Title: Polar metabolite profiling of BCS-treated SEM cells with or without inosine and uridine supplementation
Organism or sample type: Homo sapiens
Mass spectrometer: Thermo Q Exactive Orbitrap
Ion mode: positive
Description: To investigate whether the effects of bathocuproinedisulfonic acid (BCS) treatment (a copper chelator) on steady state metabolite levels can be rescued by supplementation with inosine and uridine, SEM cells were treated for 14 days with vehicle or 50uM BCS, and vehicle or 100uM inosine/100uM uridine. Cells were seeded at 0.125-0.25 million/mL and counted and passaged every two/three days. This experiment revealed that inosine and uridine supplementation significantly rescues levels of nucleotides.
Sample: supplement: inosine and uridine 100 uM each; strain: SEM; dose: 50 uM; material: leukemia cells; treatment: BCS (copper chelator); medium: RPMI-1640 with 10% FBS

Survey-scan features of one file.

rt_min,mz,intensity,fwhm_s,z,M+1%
11.08,613.158,1.2e5,13,-,-
11.08,158.986,1.0e5,17,-,-
11.08,157.988,9.0e4,15,-,-
11.08,115.964,8.8e4,14,-,-
11.08,310.087,8.4e4,12,-,-
11.08,230.175,7.3e4,167,-,-
11.08,388.048,6.0e4,23,-,-
11.08,198.017,5.6e4,9,-,-
11.08,229.973,4.9e4,8,-,-
11.08,117.959,4.8e4,5,-,-
11.08,189.051,4.7e4,15,-,-
11.08,171.096,4.1e4,6,-,-
11.10,366.066,5.2e5,18,1,13
11.10,322.076,4.8e5,21,1,13
11.10,195.025,4.2e5,14,1,11
11.10,225.071,3.0e5,88,-,-
11.10,277.102,2.7e5,15,-,-
11.10,125.038,1.2e5,19,-,-
11.10,259.092,9.2e4,14,-,-
11.10,396.198,4.5e4,37,-,-
11.10,159.157,3.9e4,7,-,-
11.12,190.034,3.7e5,88,-,-
11.12,340.087,1.1e5,23,-,-
11.12,124.041,7.2e4,31,-,-
11.12,254.084,5.3e4,41,-,-
11.12,246.001,5.0e4,25,-,-
11.12,379.027,4.9e4,13,-,-
11.13,117.113,6.0e4,19,-,-
11.13,243.050,4.4e4,20,-,-
11.13,271.226,4.3e4,121,-,-
11.13,621.439,4.2e4,15,-,-
11.13,240.142,4.1e4,19,-,-
11.15,270.058,2.4e5,12,-,-
11.15,432.042,7.4e4,21,-,-
11.15,161.165,4.9e4,49,-,-
11.15,137.065,4.0e4,8,-,-
11.17,502.243,5.0e4,14,-,-
11.17,101.060,3.9e4,19,-,-
11.19,411.113,9.0e4,24,-,-
11.19,263.049,6.2e4,24,-,-
11.19,164.103,6.1e4,83,-,-
11.19,134.966,4.9e4,11,-,-
11.19,254.107,4.4e4,6,-,-
11.21,203.150,4.3e5,27,1,12
11.21,340.027,2.1e5,68,-,-
11.21,170.081,4.9e4,48,-,-
11.21,409.097,4.4e4,30,-,-
11.21,158.118,4.4e4,43,-,-
11.21,234.061,4.4e4,14,-,-
11.21,732.552,4.3e4,23,-,-
11.21,247.088,4.3e4,34,-,-
11.23,263.087,6.3e5,14,1,10
11.23,433.039,3.2e5,18,1,16
11.23,245.076,2.9e5,14,-,-
11.23,455.021,9.8e4,15,-,-
11.23,165.018,5.4e4,25,-,-
11.23,238.089,4.2e4,18,-,-
11.23,468.389,4.2e4,29,-,-
11.25,410.073,6.9e5,29,1,15
11.25,427.087,3.8e5,21,-,-
11.25,249.071,2.8e5,13,-,-
11.25,477.368,6.2e4,102,-,-
11.25,353.324,4.6e4,53,-,-
11.25,175.123,3.9e4,12,-,-
11.27,118.065,5.4e4,81,-,-
11.27,100.076,4.5e4,12,-,-
11.27,251.046,4.2e4,5,-,-
11.27,274.274,4.2e4,39,-,-
11.29,317.049,4.6e5,30,-,-
11.29,277.055,1.8e5,18,-,-
11.29,409.076,1.7e5,51,-,-
11.29,183.029,1.5e5,18,-,-
11.29,262.887,8.3e4,11,-,-
11.29,274.055,6.7e4,17,-,-
11.29,333.021,6.6e4,20,-,-
11.29,287.039,5.5e4,20,-,-
11.29,665.464,4.6e4,7,-,-
11.29,328.109,4.3e4,7,-,-
11.29,163.148,4.0e4,103,-,-
11.29,418.961,3.8e4,11,-,-
11.31,312.092,3.0e5,18,-,-
11.31,486.109,7.9e4,12,-,-
11.31,458.307,6.1e4,137,-,-
11.31,435.219,4.9e4,39,-,-
11.31,168.065,4.4e4,11,-,-
11.31,137.071,4.3e4,13,-,-
11.31,187.024,4.2e4,10,-,-
11.31,242.211,4.2e4,25,-,-
11.31,216.159,4.0e4,7,-,-
11.33,365.082,1.4e5,14,-,-
11.33,215.081,8.8e4,56,-,-
11.33,294.115,4.8e4,127,-,-
11.33,491.064,4.7e4,8,-,-
11.33,367.094,4.4e4,18,-,-
11.35,203.062,5.2e4,211,-,-
11.35,407.081,4.6e4,19,-,-
11.35,383.217,4.1e4,15,-,-
11.35,112.076,3.8e4,6,-,-
11.37,444.031,3.9e5,25,1,12
11.37,249.108,3.5e5,8,-,-
11.37,231.097,2.9e5,11,-,-
11.37,185.092,2.7e5,7,-,-
11.37,364.098,1.4e5,15,-,-
11.37,257.076,1.3e5,8,-,-
11.37,321.092,1.1e5,8,-,-
11.37,239.066,9.9e4,7,-,-
11.37,449.337,7.3e4,104,-,-
11.37,335.060,6.0e4,42,-,-
11.37,466.013,5.4e4,24,-,-
11.37,184.007,4.9e4,14,-,-
11.37,154.044,4.8e4,27,-,-
11.37,752.513,4.7e4,15,-,-
11.37,204.087,4.6e4,25,-,-
11.37,182.081,4.5e4,61,-,-
11.37,337.329,4.4e4,89,-,-
11.37,254.211,4.3e4,36,-,-
11.37,173.132,3.9e4,34,-,-
11.39,297.056,1.3e5,18,-,-
11.39,256.030,1.2e5,17,-,-
11.39,564.997,6.0e4,20,-,-
11.39,289.980,5.9e4,13,-,-
11.39,340.348,4.3e4,74,-,-
11.39,349.039,4.2e4,11,-,-
11.41,352.087,6.4e4,24,-,-
11.41,212.106,5.4e4,31,-,-
11.41,310.310,5.3e4,94,-,-
11.41,271.095,4.8e4,21,-,-
11.41,419.112,4.5e4,10,-,-
11.41,267.083,4.5e4,7,-,-
11.41,118.090,4.1e4,13,-,-
11.41,734.567,3.8e4,18,-,-
11.43,389.032,6.8e5,18,1,14
11.43,215.016,5.0e5,17,-,-
11.43,506.959,3.1e5,38,-,-
11.43,405.006,1.6e5,18,-,-
11.43,528.926,1.4e5,19,-,-
11.43,97.029,9.8e4,21,-,-
11.43,990.916,8.7e4,12,-,-
11.43,97.027,8.1e4,19,-,-
11.43,716.981,6.1e4,17,-,-
11.43,318.052,5.8e4,31,-,-
11.43,626.895,4.9e4,14,-,-
11.43,159.157,4.1e4,31,-,-
11.43,561.968,4.1e4,11,-,-
11.43,368.315,4.0e4,21,-,-
11.45,307.077,5.8e5,14,1,9
11.45,523.972,4.0e5,19,1,21
11.45,357.042,2.0e5,33,-,-
11.45,528.941,1.4e5,24,-,-
11.45,569.953,9.6e4,23,-,-
11.45,370.097,7.7e4,17,-,-
11.45,331.007,5.2e4,11,-,-
11.45,139.018,4.4e4,21,-,-
11.47,524.956,9.0e4,19,-,-
11.47,621.938,7.2e4,24,-,-
11.47,142.050,4.2e4,10,-,-
11.47,263.049,4.2e4,18,-,-
11.47,136.076,4.1e4,21,-,-
11.49,264.071,1.8e5,17,-,-
11.49,486.980,9.8e4,20,-,-
11.49,156.138,5.4e4,32,-,-
11.49,438.220,4.7e4,199,-,-
11.49,280.066,3.9e4,7,-,-
11.49,424.363,3.8e4,15,-,-
11.51,358.367,5.4e4,83,-,-
11.51,246.061,4.8e4,10,-,-
11.51,746.604,4.2e4,11,-,-
11.51,227.128,4.1e4,42,-,-
11.51,401.070,3.8e4,13,-,-
11.53,522.932,5.6e4,21,-,-
11.53,155.081,4.8e4,37,-,-
11.53,375.053,4.7e4,14,-,-
11.53,322.294,4.6e4,234,-,-
11.53,100.039,4.5e4,25,-,-
11.53,137.071,4.4e4,19,-,-
11.53,93.021,4.3e4,46,-,-
11.53,199.169,4.3e4,37,-,-
11.53,422.035,4.1e4,17,-,-
11.53,100.076,4.0e4,21,-,-
11.53,524.125,3.9e4,14,-,-
11.55,269.029,9.1e4,27,-,-
11.55,286.054,6.3e4,39,-,-
11.55,309.165,5.6e4,36,-,-
11.55,209.077,3.9e4,15,-,-
11.57,417.969,6.6e4,21,-,-
11.57,614.482,4.2e4,30,-,-
11.57,529.928,3.9e4,13,-,-
11.59,606.084,1.1e5,13,-,-
11.59,328.109,4.6e4,105,-,-
11.61,432.055,4.9e4,12,-,-
11.61,450.066,4.7e4,15,-,-
11.61,362.984,4.3e4,19,-,-
11.61,191.143,4.0e4,46,-,-
11.63,184.066,6.3e4,6,-,-
11.63,445.110,3.8e4,6,-,-
11.65,262.887,7.4e4,74,-,-
11.65,280.100,4.3e4,85,-,-
11.65,174.113,3.9e4,24,-,-
11.69,322.992,1.0e5,32,-,-
11.69,186.149,4.0e4,20,-,-
11.69,241.154,3.8e4,150,-,-
11.71,516.119,4.6e4,57,-,-
11.71,167.107,4.3e4,8,-,-
11.71,359.058,4.1e4,33,-,-
11.73,320.061,1.6e5,17,-,-
11.73,267.054,7.0e4,15,-,-
11.73,293.097,4.0e4,19,-,-
11.73,185.071,3.8e4,10,-,-
11.75,378.066,4.7e5,19,1,17
11.75,618.072,2.3e5,25,-,-
11.75,286.979,1.8e5,17,-,-
11.75,398.995,1.4e5,20,-,-
11.75,404.048,5.0e4,13,-,-
11.75,423.076,4.5e4,9,-,-
11.75,247.045,3.8e4,13,-,-
11.77,617.696,8.1e4,8,-,-
11.77,440.103,4.3e4,19,-,-
11.77,709.791,4.1e4,9,-,-
11.79,266.050,7.4e5,14,-,-
11.79,383.021,6.3e5,20,1,18
11.79,249.024,5.3e5,14,1,9
11.79,271.006,3.5e5,17,-,-
11.79,369.249,9.9e4,37,-,-
11.79,464.081,9.7e4,14,-,-
11.79,286.248,8.1e4,247,-,-
11.79,292.988,7.8e4,18,-,-
11.79,341.002,6.8e4,45,-,-
11.81,400.088,7.3e5,15,1,13
11.81,382.078,2.1e5,19,-,-
11.81,405.044,2.0e5,17,-,-
11.81,231.097,1.2e5,6,-,-
11.81,233.027,6.4e4,42,-,-
11.81,112.050,5.5e4,50,-,-
11.81,488.124,5.4e4,24,-,-
11.81,381.082,5.4e4,20,-,-
11.81,432.043,4.3e4,8,-,-
11.81,342.042,4.2e4,13,-,-
11.81,184.007,4.1e4,11,-,-
11.81,365.051,3.8e4,6,-,-
11.83,617.947,2.8e5,75,-,-
11.83,399.092,2.1e5,14,-,-
11.83,617.821,1.9e5,56,-,-
11.83,409.059,6.0e4,12,-,-
11.83,206.066,4.5e4,20,-,-
11.83,560.126,4.5e4,15,-,-
11.83,603.928,3.8e4,15,-,-
11.85,505.959,5.5e5,26,-,-
11.85,427.026,8.1e4,17,-,-
11.85,185.128,4.7e4,36,-,-
11.85,254.084,4.0e4,55,-,-
11.87,705.938,1.9e5,25,-,-
11.87,546.988,1.3e5,26,-,-
11.87,502.243,5.4e4,64,-,-
11.89,418.961,5.2e4,50,-,-
11.89,522.987,5.2e4,23,-,-
11.91,823.929,8.5e4,21,-,-
11.91,706.654,6.5e4,20,-,-
11.91,455.021,4.7e4,20,-,-
11.91,383.217,4.3e4,19,-,-
11.91,375.053,3.9e4,7,-,-
11.93,206.055,1.8e5,28,-,-
11.93,345.050,1.2e5,21,-,-
11.93,527.941,9.4e4,27,-,-
11.93,507.962,9.3e4,26,-,-
11.93,244.968,4.4e4,15,-,-
11.93,212.105,4.0e4,12,-,-
11.95,706.368,1.6e5,37,-,-
11.95,302.243,1.2e5,194,-,-
11.95,823.761,9.5e4,20,-,-
11.95,423.016,9.2e4,17,-,-
11.95,218.987,7.2e4,14,-,-
11.95,443.304,5.0e4,139,-,-
11.97,166.071,6.1e5,18,-,-
11.97,249.108,2.4e5,8,-,-
11.97,231.097,2.0e5,8,-,-
11.97,480.098,1.8e5,18,-,-
11.97,247.093,1.1e5,17,-,-
11.97,823.595,1.1e5,24,2,69
11.97,321.092,9.6e4,6,-,-
11.97,705.795,9.1e4,33,-,-
11.97,257.077,8.8e4,14,-,-
11.97,396.394,7.6e4,150,-,-
11.97,298.039,6.5e4,32,-,-
11.97,181.991,6.0e4,24,-,-
11.97,505.068,5.4e4,9,-,-
11.97,429.025,5.2e4,17,-,-
11.97,293.097,4.2e4,14,-,-
11.99,407.042,7.2e5,17,1,14
11.99,424.101,6.4e5,13,1,16
11.99,706.511,1.1e5,33,-,-
11.99,343.026,6.6e4,32,-,-
11.99,429.288,4.9e4,64,-,-
11.99,448.232,4.5e4,38,-,-
11.99,240.152,4.1e4,11,-,-
12.01,304.023,1.4e5,20,-,-
12.01,823.428,7.8e4,24,-,-
12.01,435.076,6.0e4,37,-,-
12.03,243.965,4.7e5,24,-,-
12.03,485.053,1.1e5,17,-,-
12.03,321.045,9.8e4,36,-,-
12.03,988.313,8.3e4,9,-,-
12.03,463.071,7.7e4,25,-,-
12.03,259.939,7.4e4,23,-,-
12.03,190.957,4.8e4,7,-,-
12.03,106.050,4.2e4,58,-,-
12.05,176.139,2.9e5,28,-,-
12.05,483.974,5.0e4,19,-,-
12.05,365.105,4.9e4,134,-,-
12.06,706.081,2.3e5,38,-,-
12.06,284.991,1.1e5,24,-,-
12.08,367.050,9.2e4,24,-,-
12.08,498.109,5.5e4,49,-,-
12.08,250.051,5.5e4,37,-,-
12.10,189.160,2.4e5,26,-,-
12.10,706.224,1.9e5,15,-,-
12.10,618.323,1.1e5,27,-,-
12.10,334.076,6.8e4,18,-,-
12.10,327.032,5.5e4,23,-,-
12.10,242.211,3.8e4,29,-,-
12.12,464.940,1.0e5,23,-,-
12.12,503.064,9.8e4,20,-,-
12.12,286.055,4.4e4,14,-,-
12.12,385.061,4.0e4,17,-,-
12.14,618.197,1.6e5,14,-,-
12.16,453.087,5.8e4,27,-,-
12.20,445.097,1.0e5,16,-,-
12.20,473.032,8.9e4,27,-,-
12.20,475.069,8.2e4,29,-,-
12.20,827.921,4.6e4,23,2,131
12.20,463.120,4.3e4,10,-,-
12.20,387.076,4.0e4,11,-,-
12.22,446.094,3.3e5,18,1,15
12.22,409.058,9.9e4,17,-,-
12.22,411.056,4.8e4,16,-,-
12.24,451.049,9.8e4,26,-,-
12.26,339.055,2.1e5,14,-,-
12.26,377.011,5.7e4,16,-,-
12.26,167.107,3.9e4,118,-,-
12.28,536.006,4.6e4,27,-,-
12.28,161.165,4.4e4,37,-,-
12.30,118.090,4.0e4,6,-,-
12.32,618.448,7.4e4,83,-,-
12.32,435.219,4.6e4,85,-,-
12.32,183.965,4.2e4,37,-,-
12.34,116.071,7.8e5,26,1,6
12.34,115.087,1.9e5,24,-,-
12.34,988.706,1.2e5,36,-,-
12.34,70.065,5.0e4,24,-,-
12.34,144.138,4.5e4,119,-,-
12.36,988.526,1.0e5,18,-,-
12.36,386.092,5.4e4,17,-,-
12.36,247.088,4.2e4,38,-,-
12.36,534.130,4.1e4,28,-,-
12.38,933.889,8.6e4,10,-,-
12.38,380.081,4.6e4,12,-,-
12.38,100.039,3.9e4,52,-,-
12.38,157.074,3.8e4,52,-,-
12.40,988.764,1.8e5,18,-,-
12.40,249.108,9.5e4,11,-,-
12.40,134.100,6.8e4,23,-,-
12.40,405.009,6.6e4,16,-,-
12.40,598.067,5.3e4,11,-,-
12.40,243.158,4.5e4,22,-,-
12.42,363.055,1.2e5,17,-,-
12.42,385.037,1.1e5,14,-,-
12.42,988.587,9.0e4,22,-,-
12.42,933.834,8.6e4,11,-,-
12.42,933.721,8.0e4,20,-,-
12.42,470.113,5.6e4,58,-,-
12.42,401.011,4.4e4,11,-,-
12.44,373.037,8.8e4,22,-,-
12.46,368.081,1.2e5,19,-,-
12.46,351.055,7.5e4,26,-,-
12.48,377.118,1.2e5,14,-,-
12.48,152.056,7.2e4,64,-,-
12.50,157.080,2.0e5,124,-,-
12.50,399.100,9.5e4,11,-,-
12.50,164.091,6.0e4,146,-,-
12.50,587.995,4.0e4,22,-,-
12.52,347.071,2.2e5,13,-,-
12.52,545.965,2.1e5,36,1,30
12.52,110.071,1.5e5,122,-,-
12.52,988.940,1.2e5,11,-,-
12.52,988.647,1.1e5,24,-,-
12.52,988.410,8.8e4,10,-,-
12.52,118.090,4.2e4,20,-,-
12.54,523.998,6.2e5,32,-,-
12.54,567.946,4.9e4,35,-,-
12.54,274.274,4.5e4,47,-,-
12.56,545.983,5.5e4,10,-,-
12.56,369.053,4.5e4,11,-,-
12.56,174.113,4.2e4,62,-,-
12.58,586.993,1.6e5,32,-,-
12.58,577.413,4.2e4,36,-,-
12.60,525.001,8.5e4,30,-,-
12.60,563.977,6.7e4,29,-,-
12.60,933.890,6.4e4,18,-,-
12.60,100.076,3.9e4,115,-,-
12.62,933.777,8.9e4,14,-,-
12.64,988.823,9.6e4,28,-,-
